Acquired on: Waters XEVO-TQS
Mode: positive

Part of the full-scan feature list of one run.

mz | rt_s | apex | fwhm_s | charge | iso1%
144.042 | 16 | 5.8e6 | 38 | - | -
307.293 | 19 | 5.3e6 | 35 | - | -
229.126 | 22 | 5.2e6 | 16 | - | -
227.526 | 25 | 6.3e6 | 57 | - | -
124.131 | 38 | 6.9e6 | 60 | - | -
210.497 | 38 | 6.4e6 | 28 | - | -
142.826 | 41 | 5.5e6 | 19 | - | -
122.146 | 44 | 6.2e6 | 51 | - | -
361.898 | 44 | 5.6e6 | 35 | - | -
59.722 | 47 | 5.7e6 | 22 | - | -
213.762 | 54 | 5.4e6 | 66 | - | -
143.914 | 54 | 5.3e6 | 25 | - | -
252.557 | 54 | 5.2e6 | 60 | - | -
185.016 | 54 | 5.2e6 | 22 | - | -
142.954 | 54 | 5.0e6 | 35 | - | -
203.326 | 57 | 5.1e6 | 19 | - | -
211.393 | 66 | 5.4e6 | 28 | - | -
234.952 | 70 | 6.5e6 | 25 | - | -
232.583 | 70 | 6.4e6 | 51 | - | -
204.223 | 70 | 5.4e6 | 19 | - | -
235.144 | 73 | 6.7e6 | 25 | - | -
279.061 | 73 | 6.2e6 | 32 | - | -
177.142 | 73 | 5.5e6 | 76 | - | -
161.713 | 76 | 6.9e6 | 114 | - | -
214.082 | 76 | 6.6e6 | 73 | - | -
177.014 | 76 | 5.8e6 | 63 | - | -
216.322 | 76 | 5.5e6 | 60 | - | -
278.997 | 76 | 5.3e6 | 19 | - | -
173.300 | 79 | 6.8e6 | 54 | - | -
346.086 | 79 | 5.8e6 | 76 | - | -
361.578 | 82 | 8.4e6 | 41 | - | -
363.947 | 82 | 5.2e6 | 25 | - | -
235.080 | 85 | 6.4e6 | 35 | - | -
176.758 | 85 | 6.0e6 | 47 | - | -
181.687 | 85 | 5.5e6 | 54 | - | -
306.716 | 89 | 8.2e6 | 79 | - | -
361.258 | 89 | 8.0e6 | 38 | - | -
361.130 | 89 | 7.9e6 | 41 | - | -
98.202 | 89 | 6.9e6 | 57 | - | -
360.938 | 89 | 6.8e6 | 32 | - | -
141.289 | 89 | 6.4e6 | 32 | - | -
235.016 | 89 | 6.0e6 | 38 | - | -
158.768 | 89 | 5.9e6 | 28 | - | -
176.886 | 89 | 5.6e6 | 82 | - | -
332.067 | 92 | 8.0e7 | 47 | - | -
332.003 | 92 | 7.3e7 | 47 | - | -
332.707 | 92 | 2.5e7 | 44 | - | -
333.219 | 92 | 2.5e7 | 47 | - | -
360.234 | 92 | 2.4e7 | 41 | - | -
333.475 | 92 | 2.1e7 | 44 | - | -
332.963 | 92 | 2.1e7 | 41 | - | -
332.899 | 92 | 1.9e7 | 44 | - | -
331.747 | 92 | 1.6e7 | 41 | - | -
306.844 | 92 | 1.0e7 | 32 | - | -
306.780 | 92 | 1.0e7 | 41 | - | -
361.450 | 92 | 9.0e6 | 41 | - | -
361.386 | 92 | 8.3e6 | 44 | - | -
360.874 | 92 | 8.1e6 | 38 | - | -
360.810 | 92 | 7.5e6 | 35 | - | -
157.039 | 92 | 7.5e6 | 66 | - | -
305.180 | 92 | 7.1e6 | 32 | - | -
182.327 | 92 | 6.7e6 | 38 | - | -
305.244 | 92 | 6.7e6 | 41 | - | -
159.536 | 92 | 6.0e6 | 28 | - | -
361.706 | 92 | 5.6e6 | 35 | - | -
332.259 | 95 | 8.6e7 | 44 | - | -
332.195 | 95 | 8.6e7 | 47 | - | -
332.387 | 95 | 8.2e7 | 47 | - | -
332.515 | 95 | 6.9e7 | 44 | - | -
331.939 | 95 | 6.1e7 | 47 | - | -
332.579 | 95 | 6.0e7 | 47 | - | -
331.875 | 95 | 5.2e7 | 47 | - | -
331.811 | 95 | 3.2e7 | 47 | - | -
333.091 | 95 | 2.5e7 | 35 | - | -
333.155 | 95 | 2.5e7 | 41 | - | -
360.362 | 95 | 2.4e7 | 38 | - | -
360.042 | 95 | 2.4e7 | 38 | - | -
360.490 | 95 | 2.1e7 | 51 | - | -
333.027 | 95 | 2.0e7 | 47 | - | -
304.220 | 95 | 1.5e7 | 41 | - | -
304.028 | 95 | 1.1e7 | 44 | - | -
304.092 | 95 | 1.1e7 | 38 | - | -
304.412 | 95 | 1.1e7 | 41 | - | -
303.900 | 95 | 9.3e6 | 47 | - | -
361.002 | 95 | 8.9e6 | 32 | - | -
304.540 | 95 | 8.8e6 | 38 | - | -
361.066 | 95 | 8.5e6 | 35 | - | -
361.194 | 95 | 8.3e6 | 38 | - | -
305.116 | 95 | 7.5e6 | 32 | - | -
182.776 | 95 | 7.3e6 | 28 | - | -
304.860 | 95 | 7.2e6 | 28 | - | -
156.783 | 95 | 6.7e6 | 54 | - | -
304.924 | 95 | 6.6e6 | 38 | - | -
333.859 | 95 | 6.4e6 | 28 | - | -
304.796 | 95 | 6.0e6 | 32 | - | -
279.189 | 95 | 6.0e6 | 41 | - | -
181.495 | 95 | 5.7e6 | 35 | - | -
306.588 | 95 | 5.6e6 | 25 | - | -
333.795 | 95 | 5.5e6 | 32 | - | -
346.022 | 95 | 5.3e6 | 44 | - | -
305.372 | 95 | 5.2e6 | 38 | - | -
156.591 | 95 | 5.0e6 | 19 | - | -
218.051 | 95 | 4.9e6 | 44 | - | -
332.323 | 98 | 8.4e7 | 47 | - | -
332.451 | 98 | 7.8e7 | 44 | - | -
332.643 | 98 | 4.6e7 | 44 | - | -
360.298 | 98 | 2.7e7 | 35 | - | -
360.170 | 98 | 2.6e7 | 41 | - | -
333.283 | 98 | 2.6e7 | 44 | - | -
360.106 | 98 | 2.5e7 | 41 | - | -
360.426 | 98 | 2.5e7 | 44 | - | -
333.411 | 98 | 2.4e7 | 51 | - | -
333.347 | 98 | 2.2e7 | 47 | - | -
359.978 | 98 | 2.1e7 | 41 | - | -
360.554 | 98 | 1.9e7 | 44 | - | -
333.539 | 98 | 1.9e7 | 51 | - | -
360.618 | 98 | 1.9e7 | 38 | - | -
332.771 | 98 | 1.9e7 | 44 | - | -
359.914 | 98 | 1.8e7 | 41 | - | -
333.603 | 98 | 1.6e7 | 47 | - | -
360.682 | 98 | 1.4e7 | 38 | - | -
359.850 | 98 | 1.3e7 | 38 | - | -
304.284 | 98 | 1.2e7 | 44 | - | -
304.156 | 98 | 1.2e7 | 47 | - | -
304.604 | 98 | 9.0e6 | 38 | - | -
361.322 | 98 | 8.4e6 | 35 | - | -
359.786 | 98 | 8.0e6 | 28 | - | -
333.731 | 98 | 8.0e6 | 32 | - | -
361.642 | 98 | 7.6e6 | 35 | - | -
360.746 | 98 | 7.4e6 | 32 | - | -
303.836 | 98 | 7.4e6 | 35 | - | -
307.293 | 98 | 7.3e6 | 51 | - | -
304.988 | 98 | 6.7e6 | 28 | - | -
305.308 | 98 | 6.6e6 | 35 | - | -
345.958 | 98 | 6.6e6 | 19 | - | -
304.668 | 98 | 6.5e6 | 38 | - | -
156.655 | 98 | 6.2e6 | 22 | - | -
215.746 | 98 | 6.1e6 | 47 | - | -
98.266 | 98 | 5.3e6 | 44 | - | -
97.689 | 98 | 5.0e6 | 32 | - | -
332.131 | 101 | 8.1e7 | 47 | - | -
305.052 | 101 | 8.8e6 | 25 | - | -
361.514 | 101 | 8.0e6 | 41 | - | -
156.975 | 101 | 7.7e6 | 57 | - | -
157.103 | 101 | 7.2e6 | 51 | - | -
156.719 | 101 | 6.4e6 | 16 | - | -
306.652 | 101 | 6.0e6 | 57 | - | -
157.167 | 101 | 6.0e6 | 25 | - | -
332.835 | 104 | 1.9e7 | 44 | - | -
333.667 | 104 | 1.2e7 | 47 | - | -
303.964 | 104 | 1.2e7 | 44 | - | -
304.348 | 104 | 1.1e7 | 38 | - | -
156.847 | 104 | 7.2e6 | 82 | - | -
181.751 | 104 | 6.7e6 | 47 | - | -
139.369 | 104 | 6.0e6 | 54 | - | -
422.200 | 104 | 5.3e6 | 35 | - | -
234.888 | 108 | 4.9e6 | 19 | - | -
304.476 | 111 | 1.1e7 | 38 | - | -
162.289 | 136 | 5.1e6 | 54 | - | -
178.550 | 139 | 7.2e6 | 54 | - | -
179.382 | 152 | 9.9e6 | 47 | - | -
161.649 | 152 | 5.6e6 | 63 | - | -
118.241 | 165 | 8.0e7 | 41 | - | -
117.857 | 165 | 6.6e7 | 41 | - | -
117.665 | 165 | 3.4e7 | 41 | - | -
269.714 | 165 | 5.3e6 | 16 | - | -
118.113 | 168 | 8.8e7 | 41 | - | -
118.177 | 168 | 8.6e7 | 41 | - | -
118.049 | 168 | 8.0e7 | 41 | - | -
117.985 | 168 | 7.8e7 | 41 | - | -
118.305 | 168 | 7.5e7 | 38 | - | -
117.921 | 168 | 7.5e7 | 41 | - | -
117.793 | 168 | 6.0e7 | 41 | - | -
118.369 | 168 | 5.1e7 | 41 | - | -
117.729 | 168 | 4.9e7 | 41 | - | -
165.042 | 168 | 8.3e6 | 38 | - | -
119.009 | 168 | 6.6e6 | 32 | - | -
119.073 | 168 | 5.8e6 | 28 | - | -
119.201 | 168 | 5.4e6 | 38 | - | -
267.666 | 168 | 5.2e6 | 16 | - | -
119.265 | 168 | 5.2e6 | 38 | - | -
118.433 | 171 | 2.9e7 | 41 | - | -
118.497 | 171 | 1.1e7 | 41 | - | -
119.137 | 171 | 7.5e6 | 28 | - | -
297.882 | 171 | 5.7e6 | 28 | - | -
202.110 | 171 | 5.4e6 | 28 | - | -
117.601 | 174 | 1.2e7 | 54 | - | -
202.238 | 174 | 5.8e6 | 32 | - | -
202.302 | 174 | 5.5e6 | 35 | - | -
200.061 | 177 | 3.0e7 | 22 | - | -
199.997 | 177 | 3.0e7 | 22 | - | -
199.933 | 177 | 2.9e7 | 25 | - | -
200.189 | 177 | 2.7e7 | 22 | - | -
199.805 | 177 | 2.6e7 | 25 | - | -
199.869 | 177 | 2.6e7 | 28 | - | -
199.677 | 177 | 2.3e7 | 25 | - | -
199.741 | 177 | 2.3e7 | 25 | - | -
180.535 | 177 | 1.7e7 | 41 | - | -
200.317 | 177 | 1.6e7 | 25 | - | -
199.613 | 177 | 1.6e7 | 28 | - | -
200.894 | 177 | 1.4e7 | 32 | - | -
262.608 | 177 | 1.3e7 | 19 | - | -
199.549 | 177 | 1.2e7 | 19 | - | -
262.736 | 177 | 1.1e7 | 16 | - | -
262.992 | 177 | 1.0e7 | 22 | - | -
263.248 | 177 | 9.8e6 | 22 | - | -
262.928 | 177 | 9.8e6 | 22 | - | -
262.864 | 177 | 9.7e6 | 19 | - | -
263.120 | 177 | 9.6e6 | 19 | - | -
262.672 | 177 | 9.0e6 | 22 | - | -
165.170 | 177 | 8.6e6 | 44 | - | -
263.056 | 177 | 8.6e6 | 22 | - | -
262.544 | 177 | 8.1e6 | 19 | - | -
263.184 | 177 | 8.1e6 | 28 | - | -
164.978 | 177 | 8.0e6 | 44 | - | -
200.445 | 177 | 7.4e6 | 25 | - | -
165.298 | 177 | 7.3e6 | 38 | - | -
175.029 | 177 | 6.4e6 | 28 | - | -
201.342 | 177 | 6.3e6 | 32 | - | -
164.722 | 177 | 6.2e6 | 44 | - | -
262.480 | 177 | 5.7e6 | 16 | - | -
174.901 | 177 | 5.6e6 | 38 | - | -
263.312 | 177 | 5.2e6 | 22 | - | -
200.125 | 180 | 2.9e7 | 25 | - | -
200.253 | 180 | 2.4e7 | 28 | - | -
201.022 | 180 | 1.4e7 | 41 | - | -
201.278 | 180 | 1.1e7 | 44 | - | -
200.381 | 180 | 9.0e6 | 28 | - | -
262.800 | 180 | 8.6e6 | 22 | - | -
164.850 | 180 | 8.5e6 | 38 | - | -
164.786 | 180 | 8.3e6 | 44 | - | -
165.106 | 180 | 8.2e6 | 44 | - | -
165.234 | 180 | 7.3e6 | 38 | - | -
175.093 | 180 | 7.3e6 | 28 | - | -
174.965 | 180 | 6.5e6 | 38 | - | -
199.485 | 180 | 5.9e6 | 28 | - | -
174.773 | 180 | 5.5e6 | 28 | - | -
202.366 | 180 | 5.3e6 | 28 | - | -
202.046 | 180 | 5.3e6 | 32 | - | -
202.174 | 180 | 5.2e6 | 41 | - | -
164.914 | 183 | 9.3e6 | 41 | - | -
128.933 | 183 | 5.2e6 | 22 | - | -
128.741 | 183 | 5.2e6 | 16 | - | -
129.125 | 183 | 5.1e6 | 22 | - | -
129.061 | 187 | 5.8e6 | 22 | - | -
128.805 | 187 | 5.0e6 | 22 | - | -
164.722 | 320 | 5.5e6 | 19 | - | -
164.978 | 342 | 6.3e6 | 38 | - | -
139.817 | 345 | 6.9e7 | 32 | - | -
139.625 | 345 | 4.6e7 | 32 | - | -
180.535 | 345 | 1.9e7 | 32 | - | -
139.497 | 345 | 1.8e7 | 22 | - | -
138.728 | 345 | 1.5e7 | 28 | - | -
138.857 | 345 | 1.4e7 | 35 | - | -
139.177 | 345 | 1.3e7 | 32 | - | -
198.973 | 345 | 1.3e7 | 35 | - | -
298.138 | 345 | 1.2e7 | 25 | - | -
138.792 | 345 | 1.2e7 | 32 | - | -
298.010 | 345 | 1.2e7 | 32 | - | -
157.999 | 345 | 1.1e7 | 32 | - | -
138.664 | 345 | 9.7e6 | 35 | - | -
255.886 | 345 | 9.6e6 | 28 | - | -
157.871 | 345 | 9.6e6 | 32 | - | -
157.743 | 345 | 8.7e6 | 35 | - | -
255.566 | 345 | 8.4e6 | 28 | - | -
157.615 | 345 | 8.1e6 | 32 | - | -
97.945 | 345 | 8.1e6 | 38 | - | -
98.138 | 345 | 7.9e6 | 32 | - | -
138.600 | 345 | 7.9e6 | 32 | - | -
214.082 | 345 | 7.6e6 | 32 | - | -
198.653 | 345 | 7.4e6 | 35 | - | -
213.890 | 345 | 6.7e6 | 32 | - | -
213.826 | 345 | 6.6e6 | 28 | - | -
98.202 | 345 | 6.6e6 | 35 | - | -
182.007 | 345 | 6.2e6 | 32 | - | -
158.319 | 345 | 6.2e6 | 38 | - | -
256.911 | 345 | 5.7e6 | 32 | - | -
256.718 | 345 | 5.7e6 | 32 | - | -
298.330 | 345 | 5.6e6 | 32 | - | -
182.199 | 345 | 5.5e6 | 22 | - | -
181.815 | 345 | 5.3e6 | 22 | - | -
140.137 | 348 | 6.9e7 | 32 | - | -
140.073 | 348 | 6.8e7 | 32 | - | -
139.945 | 348 | 6.7e7 | 32 | - | -
140.009 | 348 | 6.6e7 | 32 | - | -
181.111 | 348 | 6.5e7 | 28 | - | -
181.047 | 348 | 6.5e7 | 32 | - | -
180.919 | 348 | 6.4e7 | 32 | - | -
181.175 | 348 | 6.4e7 | 28 | - | -
139.881 | 348 | 6.3e7 | 32 | - | -
140.201 | 348 | 6.2e7 | 32 | - | -
139.753 | 348 | 6.1e7 | 32 | - | -
180.855 | 348 | 5.9e7 | 28 | - | -
180.983 | 348 | 5.9e7 | 32 | - | -
181.239 | 348 | 5.7e7 | 28 | - | -
139.689 | 348 | 5.4e7 | 35 | - | -
140.265 | 348 | 5.3e7 | 32 | - | -
180.791 | 348 | 5.3e7 | 32 | - | -
180.727 | 348 | 4.9e7 | 28 | - | -
181.303 | 348 | 4.8e7 | 28 | - | -
180.663 | 348 | 4.4e7 | 28 | - | -
139.561 | 348 | 3.5e7 | 32 | - | -
180.599 | 348 | 3.4e7 | 32 | - | -
181.367 | 348 | 3.1e7 | 32 | - | -
140.329 | 348 | 2.9e7 | 32 | - | -
138.985 | 348 | 1.6e7 | 32 | - | -
140.393 | 348 | 1.5e7 | 35 | - | -
138.921 | 348 | 1.5e7 | 28 | - | -
139.049 | 348 | 1.5e7 | 28 | - | -
181.431 | 348 | 1.5e7 | 25 | - | -
139.241 | 348 | 1.4e7 | 32 | - | -
199.037 | 348 | 1.4e7 | 28 | - | -
198.909 | 348 | 1.4e7 | 32 | - | -
297.946 | 348 | 1.4e7 | 25 | - | -
199.997 | 348 | 1.3e7 | 38 | - | -
297.882 | 348 | 1.3e7 | 25 | - | -
297.818 | 348 | 1.3e7 | 25 | - | -
297.754 | 348 | 1.2e7 | 28 | - | -
157.807 | 348 | 1.2e7 | 32 | - | -
298.202 | 348 | 1.2e7 | 22 | - | -
298.074 | 348 | 1.1e7 | 32 | - | -
297.690 | 348 | 1.1e7 | 25 | - | -
199.101 | 348 | 1.1e7 | 38 | - | -
198.845 | 348 | 1.1e7 | 35 | - | -
97.881 | 348 | 1.1e7 | 32 | - | -
157.935 | 348 | 1.1e7 | 28 | - | -
158.127 | 348 | 1.1e7 | 32 | - | -
157.679 | 348 | 1.1e7 | 25 | - | -
297.626 | 348 | 1.1e7 | 25 | - | -
199.869 | 348 | 1.1e7 | 35 | - | -
297.562 | 348 | 1.0e7 | 25 | - | -
199.805 | 348 | 1.0e7 | 32 | - | -
200.125 | 348 | 1.0e7 | 35 | - | -
298.266 | 348 | 1.0e7 | 25 | - | -
158.191 | 348 | 1.0e7 | 32 | - | -
255.694 | 348 | 1.0e7 | 25 | - | -
198.781 | 348 | 9.9e6 | 32 | - | -
98.074 | 348 | 9.8e6 | 32 | - | -
200.189 | 348 | 9.8e6 | 35 | - | -
256.142 | 348 | 9.5e6 | 22 | - | -
199.741 | 348 | 9.3e6 | 35 | - | -
255.950 | 348 | 9.2e6 | 28 | - | -
200.253 | 348 | 8.9e6 | 32 | - | -
198.717 | 348 | 8.9e6 | 32 | - | -
214.018 | 348 | 8.8e6 | 28 | - | -
158.255 | 348 | 8.8e6 | 35 | - | -
200.317 | 348 | 8.7e6 | 32 | - | -
256.078 | 348 | 8.3e6 | 28 | - | -
97.753 | 348 | 8.1e6 | 32 | - | -
199.677 | 348 | 8.1e6 | 35 | - | -
213.954 | 348 | 7.9e6 | 28 | - | -
98.009 | 348 | 7.6e6 | 32 | - | -
97.817 | 348 | 7.6e6 | 32 | - | -
257.103 | 348 | 7.5e6 | 19 | - | -
214.146 | 348 | 7.2e6 | 22 | - | -
181.495 | 348 | 6.6e6 | 32 | - | -
199.613 | 348 | 6.6e6 | 28 | - | -
257.167 | 348 | 6.5e6 | 25 | - | -
98.266 | 348 | 6.5e6 | 32 | - | -
257.039 | 348 | 6.5e6 | 19 | - | -
256.975 | 348 | 6.4e6 | 19 | - | -
256.783 | 348 | 6.1e6 | 25 | - | -
198.589 | 348 | 5.9e6 | 28 | - | -
256.655 | 348 | 5.7e6 | 25 | - | -
97.689 | 348 | 5.5e6 | 35 | - | -
213.570 | 348 | 5.5e6 | 25 | - | -
213.698 | 348 | 5.5e6 | 28 | - | -
256.590 | 348 | 5.4e6 | 22 | - | -
214.210 | 348 | 5.4e6 | 28 | - | -
182.135 | 348 | 5.1e6 | 28 | - | -
97.625 | 348 | 5.0e6 | 38 | - | -
140.713 | 348 | 5.0e6 | 16 | - | -
172.148 | 348 | 5.0e6 | 32 | - | -
158.063 | 351 | 1.3e7 | 35 | - | -
199.165 | 351 | 1.2e7 | 35 | - | -
199.229 | 351 | 1.1e7 | 32 | - | -
200.061 | 351 | 1.1e7 | 38 | - | -
256.014 | 351 | 1.0e7 | 28 | - | -
139.305 | 351 | 9.5e6 | 32 | - | -
255.758 | 351 | 9.4e6 | 22 | - | -
199.293 | 351 | 9.0e6 | 32 | - | -
255.822 | 351 | 9.0e6 | 28 | - | -
255.630 | 351 | 8.5e6 | 25 | - | -
256.206 | 351 | 7.1e6 | 32 | - | -
213.762 | 351 | 6.7e6 | 28 | - | -
157.551 | 351 | 5.5e6 | 32 | - | -
256.270 | 351 | 5.2e6 | 28 | - | -
139.113 | 354 | 1.5e7 | 28 | - | -
199.933 | 354 | 1.1e7 | 38 | - | -
199.357 | 354 | 6.3e6 | 32 | - | -
297.498 | 357 | 5.5e6 | 28 | - | -
359.018 | 895 | 7.5e6 | 22 | - | -
358.953 | 895 | 7.2e6 | 13 | - | -
358.697 | 895 | 7.2e6 | 13 | - | -
359.082 | 895 | 7.0e6 | 16 | - | -
358.761 | 895 | 6.2e6 | 16 | - | -
359.146 | 895 | 5.6e6 | 9 | - | -
269.202 | 895 | 5.3e6 | 13 | - | -
359.210 | 895 | 5.2e6 | 16 | - | -
391.153 | 905 | 5.2e6 | 19 | - | -
